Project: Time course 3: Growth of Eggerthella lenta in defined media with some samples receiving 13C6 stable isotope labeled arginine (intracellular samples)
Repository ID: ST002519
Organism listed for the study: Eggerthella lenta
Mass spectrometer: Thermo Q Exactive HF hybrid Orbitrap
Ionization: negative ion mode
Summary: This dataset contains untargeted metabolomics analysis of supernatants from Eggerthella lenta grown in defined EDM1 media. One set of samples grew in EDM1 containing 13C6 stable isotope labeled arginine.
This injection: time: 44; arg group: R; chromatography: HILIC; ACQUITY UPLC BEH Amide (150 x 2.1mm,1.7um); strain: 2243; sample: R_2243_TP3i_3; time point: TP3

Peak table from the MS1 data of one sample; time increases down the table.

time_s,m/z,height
555,782.8099,2.8e4
555,62.9640,1.8e4
555,123.0088,1.3e4
556,392.9052,6.4e4
556,96.7014,4.9e4
556,194.1824,2.3e4
556,267.0118,1.8e4
556,116.0122,1.5e4
556,103.0402,1.4e4
556,176.8942,4.8e4
557,194.9991,1.4e5
557,78.9468,6.1e4
557,78.9725,5.1e4
557,374.8388,4.0e4
557,176.9269,2.8e4
557,194.9264,2.3e4
557,79.9670,1.8e4
557,490.8821,1.7e4
558,276.8613,1.6e5
558,73.2314,8.2e4
558,292.8272,7.2e4
558,610.8007,7.0e4
558,292.9044,5.8e4
558,194.9322,4.3e4
558,276.8523,3.7e4
558,194.9635,3.3e4
558,292.8987,2.3e4
558,411.0180,2.1e4
558,398.8865,2.0e4
558,97.7257,1.8e4
558,376.7872,1.3e4
558,130.0510,1.8e5
558,512.8234,1.7e5
558,116.0718,1.6e5
558,508.9949,7.1e4
558,73.2327,6.4e4
558,176.9796,5.9e4
558,195.9510,4.7e4
558,292.8367,4.7e4
558,804.7912,3.1e4
558,198.9180,2.6e4
558,391.0431,1.9e4
558,292.9542,1.6e4
558,826.7728,1.4e4
559,96.9748,1.3e5
559,96.9753,7.5e4
559,706.8143,6.2e4
559,78.9579,5.1e4
559,194.9609,4.2e4
559,640.7742,1.9e4
559,391.9055,1.4e4
560,608.8373,1.0e5
560,293.0158,9.0e4
560,296.8204,9.0e4
560,179.8845,4.8e4
560,446.8210,3.4e4
560,439.8179,2.6e4
560,212.1325,1.9e4
560,98.9561,1.9e4
560,207.0512,1.7e4
560,165.0750,1.6e4
560,180.8830,1.5e4
560,126.0309,1.5e4
560,91.0196,6.9e4
560,387.8466,5.1e4
560,392.8493,3.8e4
560,544.7978,2.9e4
560,207.0148,2.4e4
560,608.9205,2.3e4
560,98.9491,2.3e4
560,117.0215,2.3e4
560,606.9717,2.2e4
560,642.7754,2.1e4
560,145.0507,2.1e4
560,117.0426,2.0e4
560,156.0304,1.8e4
560,292.8774,1.8e4
560,143.0545,1.8e4
560,116.0585,1.8e4
560,662.7564,1.8e4
560,337.8236,1.7e4
561,93.0080,4.4e4
562,196.8432,4.4e4
562,259.8587,4.0e4
562,243.8638,3.2e4
562,362.8756,2.5e4
562,238.8978,2.3e4
562,331.1742,2.2e4
562,134.8654,2.0e4
562,233.1549,1.6e4
562,102.0197,1.4e5
562,335.8750,6.1e4
562,741.9244,2.4e4
562,357.8359,2.1e4
562,132.8679,2.1e4
562,412.8988,1.6e4
562,132.9463,1.3e4
563,210.9625,6.4e4
563,216.8539,4.8e4
563,196.9059,2.6e4
564,232.9315,1.3e5
564,229.9374,8.1e4
564,88.9881,2.0e4
564,252.0394,1.9e5
564,369.0587,1.3e5
566,172.4647,1.5e5
566,173.7479,1.4e5
566,328.1745,5.9e4
566,155.0593,5.8e4
566,369.1986,5.5e4
566,209.0815,4.0e4
566,241.0921,1.7e5
566,179.1246,1.6e5
566,695.4412,1.6e5
566,114.0561,5.9e4
566,86.8046,4.1e4
566,132.9235,3.6e4
566,584.3250,3.3e4
566,137.0357,3.1e4
566,71.0139,3.1e4
566,63.0381,2.9e4
566,93.0459,2.5e4
566,129.9364,2.3e4
566,67.7710,2.1e4
567,741.4468,4.0e4
567,319.0349,3.6e4
568,236.1004,6.4e4
568,793.4190,4.1e4
568,410.2127,3.6e4
569,120.0204,2.7e4
569,105.9895,1.9e4
569,126.0309,1.5e4
569,233.1549,1.3e4
569,111.0201,1.6e5
569,717.2830,4.8e4
569,108.0568,3.5e4
569,891.3964,1.8e4
569,97.9739,1.6e4
569,78.9461,1.3e4
570,543.1709,1.8e5
570,565.1527,4.1e4
570,96.9658,3.8e4
570,467.1755,3.1e4
570,815.2600,2.9e4
570,259.0229,1.8e4
571,641.1485,7.6e4
571,217.0580,5.5e4
571,252.0395,4.9e4
571,105.0194,3.2e4
571,116.9305,2.3e4
571,334.0775,1.7e4
572,133.0143,3.2e4
572,390.8708,2.6e4
572,663.1301,2.5e4
572,243.0754,2.0e4
573,422.9783,1.3e4
573,369.0586,1.9e5
573,467.0358,1.9e5
573,165.0405,9.7e4
573,586.9953,4.5e4
573,332.0323,3.4e4
573,739.1252,3.2e4
573,327.0330,2.8e4
573,520.9549,2.1e4
573,272.0658,1.6e4
573,212.1331,1.6e4
573,174.9264,1.6e4
573,761.1071,1.3e4
574,135.0300,1.8e5
574,293.0637,1.1e5
574,391.0409,1.1e5
574,565.0132,5.9e4
574,132.0303,5.2e4
574,510.9997,1.9e4
574,361.0511,1.6e4
574,413.0225,1.3e4
575,229.0597,1.2e5
575,174.0885,1.1e5
575,263.1727,9.1e4
575,231.0080,8.3e4
575,489.0180,6.1e4
575,277.0131,5.5e4
575,132.0798,3.9e4
575,404.1012,3.3e4
575,174.9469,2.6e4
575,154.0279,2.6e4
575,227.0708,2.6e4
575,272.0111,2.5e4
575,293.1763,2.2e4
575,363.0977,1.7e4
575,365.0978,5.0e4
575,132.9463,4.8e4
575,328.9847,4.3e4
575,214.0053,4.1e4
575,187.0181,2.7e4
575,417.0698,2.4e4
575,216.0604,2.2e4
575,85.0044,1.9e4
575,459.0917,1.6e4
575,254.9135,1.4e4
575,298.9694,1.3e4
575,343.9952,1.3e4
576,198.9179,4.0e4
576,316.0219,2.3e4
576,380.9561,2.1e4
576,196.9510,2.1e4
576,684.9726,2.0e4
576,390.9009,1.9e4
576,304.9680,1.4e4
576,706.9545,1.3e4
576,141.0017,1.3e4
576,301.9685,1.3e4
577,96.9512,5.6e4
577,98.9393,4.1e4
577,136.0333,1.4e4
578,314.9058,1.7e5
578,91.0201,5.4e4
578,346.8431,2.8e4
578,510.8600,2.1e4
578,194.9002,1.9e4
578,608.9770,1.3e4
578,114.9341,8.7e4
578,279.0135,3.0e4
578,384.9520,2.2e4
578,147.0300,2.0e4
578,502.9158,1.5e4
578,165.0196,1.3e4
579,130.0510,1.5e5
579,280.0433,6.5e4
579,382.9566,6.1e4
579,90.9884,4.6e4
579,118.9269,4.4e4
579,480.9336,4.0e4
579,289.0334,3.0e4
579,148.9391,1.5e4
579,482.9294,1.3e4
579,281.0089,1.3e4
580,90.9337,6.6e4
580,330.9850,2.2e4
580,600.8926,1.4e4
581,192.9290,1.3e5
581,146.9236,1.1e5
581,148.9189,4.5e4
581,92.9291,2.8e4
581,200.8903,1.5e4
581,63.9926,1.4e4
581,198.8945,4.0e4
582,446.8208,2.2e4
582,363.8766,1.3e4
584,357.0437,5.7e4
584,296.8719,2.5e4
584,348.8435,2.3e4
584,154.9050,1.8e4
584,231.9438,1.3e4
584,662.1028,1.4e4
586,197.8951,1.0e5
586,237.8978,4.6e4
586,678.0960,3.0e4
586,116.9528,1.7e4
587,194.9060,1.0e5
587,132.8679,2.6e4
587,253.0327,1.9e4
587,249.9224,1.3e4
588,178.8844,7.8e4
588,181.9473,5.0e4
588,231.9971,2.2e4
588,259.8588,2.0e4
588,117.9287,1.5e5
588,161.9137,1.1e5
588,284.9162,4.1e4
588,213.8800,3.6e4
588,232.9445,2.5e4
588,118.9242,2.3e4
588,266.8824,1.9e4
588,231.9447,1.5e4
589,412.8829,9.9e4
589,112.9374,8.4e4
589,336.8878,5.7e4
589,117.9192,4.3e4
589,294.8717,4.1e4
589,194.9006,4.0e4
589,136.8917,3.4e4
589,444.8204,2.4e4
589,215.8690,2.2e4
589,96.9735,2.2e4
589,195.9059,1.9e4
589,456.8468,1.8e4
589,368.8251,1.5e4
589,468.8030,1.4e4
590,146.9661,1.2e5
590,134.8948,1.1e5
590,248.9221,9.4e4
590,316.8538,4.2e4
590,434.8650,3.9e4
590,210.9627,3.7e4
590,466.8022,1.6e4
590,154.9283,1.3e4
591,145.9237,8.5e4
591,179.8922,3.9e4
591,142.9290,3.8e4
591,414.8314,1.9e4
591,155.8657,1.8e4
591,318.8539,1.4e4
591,153.8687,2.8e4
591,296.8203,2.7e4
591,532.8423,2.4e4
591,264.8823,2.1e4
592,112.9635,1.4e4
592,387.0545,1.3e4
593,606.0755,1.4e5
593,74.0065,1.4e4
594,338.9422,1.8e5
594,130.0510,1.6e5
594,358.9760,1.4e5
594,456.9536,7.1e4
594,554.9293,2.8e4
594,328.9861,1.9e4
594,380.9583,1.7e4
594,392.9138,1.6e4
594,490.8909,1.3e4
594,260.9987,1.4e5
594,203.9429,1.0e5
594,501.0232,7.0e4
594,151.9846,5.9e4
594,434.9711,5.4e4
594,74.0072,3.6e4
594,589.0964,3.5e4
594,191.0198,3.1e4
594,340.9410,2.9e4
594,390.9137,2.8e4
594,64.9526,2.0e4
594,302.0122,1.6e4
594,86.0249,1.4e4
596,130.0510,1.8e5
596,96.9785,1.5e5
596,102.0197,1.4e5
596,129.0558,1.0e5
596,99.9259,9.4e4
596,338.9799,5.2e4
596,358.9660,4.8e4
596,160.9356,4.5e4
596,595.0366,4.0e4
596,186.9341,3.1e4
596,116.9960,1.8e4
596,187.9470,1.3e4
596,195.9271,1.8e5
596,237.8883,1.7e5
596,111.0201,1.6e5
596,261.8357,1.5e5
596,97.9595,1.3e5
596,176.9170,1.2e5
596,98.9644,1.2e5
596,276.8425,8.2e4
596,197.8856,6.0e4
596,98.9392,5.4e4
596,218.9053,5.0e4
596,79.9573,4.9e4
596,251.9039,4.4e4
596,164.9477,3.1e4
596,251.8678,2.6e4
596,129.9364,2.5e4
596,97.9644,2.4e4
596,348.8146,2.4e4
596,157.9314,2.1e4
596,198.9278,1.9e4
596,64.9604,1.8e4
596,111.9472,1.5e4
596,96.6919,1.4e4
597,179.8827,1.7e5
597,101.9339,9.5e4
597,257.8453,8.9e4
597,314.8775,8.6e4
597,336.8591,5.0e4
597,346.8145,3.9e4
597,171.9107,2.6e4
597,180.8828,2.5e4
597,238.8886,2.0e4
597,117.0419,1.8e4
597,212.1300,1.5e4
597,142.9442,1.3e4
598,153.8687,4.5e4
598,155.8657,3.3e4
598,185.9476,3.0e4
598,115.9432,2.0e4
598,346.8244,1.9e4
598,193.0702,1.6e4
598,193.8984,1.4e4
599,229.9374,1.4e5
599,216.8539,1.1e5
599,233.9302,7.1e4
599,91.0202,5.8e4
599,294.8624,5.6e4
599,136.8917,4.2e4
599,362.8758,4.1e4
599,314.8866,2.9e4
599,189.9404,1.9e4
599,135.8948,1.4e4
599,203.9369,1.3e4
599,134.8948,1.3e5
599,216.9188,1.1e5
